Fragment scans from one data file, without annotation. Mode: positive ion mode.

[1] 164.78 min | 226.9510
mz,intensity
90.9761,100
121.0289,8
123.0802,7
167.0154,32
183.0863,13

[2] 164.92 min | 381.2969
mz,intensity
235.1320,6
245.1060,7
245.8974,10
313.1867,13
321.1620,49
336.3571,5
349.0831,15
381.2928,100

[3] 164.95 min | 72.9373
mz,intensity
42.0339,4
43.0179,31
43.0333,8
44.0493,24
45.0345,51
45.0461,31
55.9342,37
56.0497,26
58.0602,8
72.9368,100

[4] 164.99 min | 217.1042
mz,intensity
55.9335,2
72.9363,38
111.0428,46
111.8878,51
127.8642,33
147.1157,40
156.8661,42
217.1078,100

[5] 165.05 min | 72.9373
mz,intensity
41.0382,11
43.0183,33
43.0377,19
44.0500,42
45.0339,58
45.0526,18
55.9342,73
56.9342,9
72.9371,100

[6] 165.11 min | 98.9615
mz,intensity
58.0392,13
70.9426,39
80.9742,100

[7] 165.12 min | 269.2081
mz,intensity
57.0710,8
64.9762,14
83.0838,60
133.0995,19
134.0948,100
134.1340,8
177.1643,56
183.1473,15
183.8763,24
224.0083,25
269.2082,48

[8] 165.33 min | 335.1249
mz,intensity
88.1126,34
167.0865,38
219.1025,6
219.1746,16
219.2103,2
259.0881,2
266.1743,7
303.1907,8
305.0288,32
305.1068,2
335.1239,100

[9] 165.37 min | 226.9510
mz,intensity
83.0841,12
90.9764,100
141.0672,6
167.0193,15
171.8651,9
182.8610,11

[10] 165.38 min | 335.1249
mz,intensity
46.0663,15
100.1113,20
117.9621,6
184.8944,9
199.8992,4
223.0073,6
245.0390,11
251.1152,11
258.9952,6
279.0647,1
289.1738,11
303.2232,13
303.2600,2
335.1239,100

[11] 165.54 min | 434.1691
mz,intensity
71.0852,5
100.1094,6
163.0582,15
237.0783,100
238.0815,11
324.8501,4
385.1141,4

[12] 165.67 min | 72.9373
mz,intensity
40.0432,5
41.0391,21
42.0343,65
43.0184,29
44.0131,13
44.0497,100
44.2527,6
45.0340,52
45.0526,20
46.0656,15
55.9346,32
56.1211,5
58.0404,10
58.0646,27
70.0654,16
71.0722,19
72.9367,100

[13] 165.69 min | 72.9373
mz,intensity
41.0384,20
43.0168,17
44.0488,20
45.0338,75
46.0635,6
55.9345,75
72.9371,100

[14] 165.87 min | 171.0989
mz,intensity
57.9359,100
77.0372,69
79.9499,47
97.9353,100
98.9437,48

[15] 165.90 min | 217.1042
mz,intensity
43.0582,5
52.9389,54
55.9364,9
84.9589,16
140.8697,40
140.8932,6
156.8630,24
157.0983,45
157.8626,15
168.8597,30
172.1310,54
200.1269,46
200.1624,4
217.1045,100

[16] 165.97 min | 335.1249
mz,intensity
40.9620,5
85.0278,24
90.9761,18
91.0526,18
195.2368,5
226.8867,10
231.1443,23
237.1835,35
247.1653,70
247.1956,11
258.9962,57
263.1660,24
299.1997,15
335.1289,100

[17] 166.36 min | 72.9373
mz,intensity
41.0388,12
42.0335,18
43.0003,24
44.0127,16
44.0498,100
45.0345,29
45.1690,4
55.9352,54
57.0573,43
70.0648,15
72.9369,88

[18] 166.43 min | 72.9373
mz,intensity
41.0389,27
42.0350,4
43.0186,4
43.0557,3
45.0338,51
55.9348,31
56.2161,3
72.9372,100

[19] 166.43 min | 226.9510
mz,intensity
46.9870,8
90.9769,100
109.0639,16
121.0581,11
139.8628,9
149.1301,8
167.0175,16

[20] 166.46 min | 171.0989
mz,intensity
94.9735,61
96.9346,37
97.9372,100

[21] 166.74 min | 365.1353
mz,intensity
100.1153,2
180.8479,5
180.8636,5
203.0481,17
208.9816,6
253.1885,9
333.1576,10
333.2050,4
347.2533,19
365.1345,100

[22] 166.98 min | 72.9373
mz,intensity
41.0400,8
43.0183,3
45.0334,70
45.0534,22
45.0850,4
55.9346,64
70.0647,9
72.9369,100

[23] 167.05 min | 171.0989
mz,intensity
47.0464,40
55.0535,71
57.0323,45
85.9371,100
93.9704,22
94.9759,56
96.9356,68
97.9380,30
128.0598,26
140.0666,65

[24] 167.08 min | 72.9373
mz,intensity
41.0390,27
43.0172,11
43.0522,9
43.6092,8
44.0504,42
45.0339,42
45.0536,36
55.9345,87
56.0494,17
58.0635,4
72.9367,100

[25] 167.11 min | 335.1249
mz,intensity
41.0289,3
162.9316,15
303.1363,5
335.1264,100

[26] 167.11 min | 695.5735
mz,intensity
135.1153,1
192.9413,1
277.8989,2
327.2278,15
370.3497,1
374.1207,3
447.9823,1
483.8882,1
512.7639,5
538.4628,1
628.3767,1
681.7761,1
695.5748,100

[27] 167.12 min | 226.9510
mz,intensity
55.0537,15
90.9769,100
137.0107,5
167.0176,24

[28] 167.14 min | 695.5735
mz,intensity
71.9809,1
81.0305,2
91.0562,2
97.0998,1
161.1309,3
243.2115,1
327.2265,8
328.2456,1
424.7795,1
601.0964,2
604.4372,3
695.5721,100

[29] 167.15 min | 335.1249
mz,intensity
57.0712,24
125.0149,3
212.8729,3
242.0352,1
272.0777,2
288.9982,3
302.1846,8
335.1241,100

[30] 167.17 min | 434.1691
mz,intensity
57.0713,5
76.9955,5
163.0605,28
164.0610,4
237.0793,100
238.0773,15
311.0960,5
325.8469,4
401.8604,6

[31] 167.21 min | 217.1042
mz,intensity
41.0403,17
43.0541,14
67.9351,19
80.9477,52
99.0456,15
139.8590,3
140.8723,14
143.0645,12
156.8654,76
182.0969,22
182.9393,4
184.8601,17
199.0798,15
217.1020,100

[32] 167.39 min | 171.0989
mz,intensity
43.0552,77
49.9463,56
55.0551,100
79.0530,92
86.9434,99
86.9776,4
88.9796,25
93.9725,14
96.9353,80
97.9340,24
98.9603,94

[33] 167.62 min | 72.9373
mz,intensity
41.0376,19
42.0337,27
43.0374,6
44.0126,16
44.0494,100
45.0339,76
45.0500,10
46.0658,14
55.9342,36
58.0607,10
72.9369,59

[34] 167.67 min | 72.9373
mz,intensity
42.0331,28
43.0176,20
44.0492,6
45.0336,100
45.2866,9
46.0657,31
55.5554,8
55.9337,94
72.9363,57

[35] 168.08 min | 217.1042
mz,intensity
41.0379,62
156.8648,56
217.1052,100

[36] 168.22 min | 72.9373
mz,intensity
42.0333,43
44.0489,100
44.4593,5
45.0324,41
45.0479,23
55.9341,91
57.0564,41
70.0654,9
72.9364,66

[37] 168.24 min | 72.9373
mz,intensity
42.0357,27
44.0488,100
44.9963,21
45.0329,22
45.0531,16
46.0648,27
55.9343,69
72.9368,86

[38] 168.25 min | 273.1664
mz,intensity
51.9372,3
57.0698,1
86.9427,1
97.0645,3
151.8619,10
164.8688,7
165.8731,11
167.8773,4
168.8645,5
169.8636,15
175.0121,1
178.8824,7
201.0269,7
229.1191,13
255.1723,12
256.0979,2
273.1656,100

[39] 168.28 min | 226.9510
mz,intensity
71.0830,9
90.9752,100
91.9792,7
91.9908,5
97.0984,4
143.1563,6
152.0147,14
158.9606,12
164.8649,9
167.0174,21

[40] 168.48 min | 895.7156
mz,intensity
621.1690,1
639.4934,3
679.7723,2
692.8582,2
713.8268,1
795.6890,1
895.7153,100

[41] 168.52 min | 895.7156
mz,intensity
95.0831,1
129.9593,1
294.9381,1
446.9057,1
622.8238,1
823.7832,1
893.8023,1
895.7141,100

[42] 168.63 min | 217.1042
mz,intensity
64.9775,5
72.9357,7
73.0276,12
80.9470,19
84.9372,18
111.8668,16
140.8676,3
143.8800,4
156.8663,79
157.8644,5
181.0973,27
217.1028,100

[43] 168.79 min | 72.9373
mz,intensity
43.0179,38
44.0502,91
44.9980,6
45.0340,96
55.9349,100
58.0642,19
72.9370,66

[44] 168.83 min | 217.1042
mz,intensity
80.9443,9
85.0109,9
156.8679,48
167.8580,24
171.0836,26
173.0850,5
173.1586,5
184.8588,4
217.1027,100

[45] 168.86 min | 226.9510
mz,intensity
55.0538,4
57.0713,12
84.0895,5
90.9761,100
121.0660,7
167.0181,12
170.8651,5
182.0947,10

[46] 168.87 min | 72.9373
mz,intensity
41.0391,37
43.0171,10
44.0490,19
45.0344,75
55.9348,100
72.9374,78

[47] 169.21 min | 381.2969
mz,intensity
46.0653,68
64.9778,21
74.0946,100
122.0549,32
147.0771,41
149.0194,23
176.9223,21
204.8938,13
221.1306,22
230.0772,12
238.0816,100
238.1278,7
241.1404,37
292.7824,13

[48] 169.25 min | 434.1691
mz,intensity
163.0599,12
237.0777,100
238.0790,18

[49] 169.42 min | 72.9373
mz,intensity
41.0379,17
43.0171,15
43.0536,18
44.0125,15
44.0490,22
45.0328,20
55.9333,44
72.9367,100

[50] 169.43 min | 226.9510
mz,intensity
83.0301,5
83.0834,7
90.9758,100
96.0809,4
106.9969,5
137.0185,12
149.0618,7
166.9626,6
167.0179,28
168.0184,6

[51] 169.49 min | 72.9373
mz,intensity
41.0380,7
42.0340,8
43.0181,24
44.0498,100
45.0339,92
55.0538,21
55.9342,31
72.9364,50

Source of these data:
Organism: Homo sapiens
Instrument: 6545 Q-TOF LC/MS
Dataset: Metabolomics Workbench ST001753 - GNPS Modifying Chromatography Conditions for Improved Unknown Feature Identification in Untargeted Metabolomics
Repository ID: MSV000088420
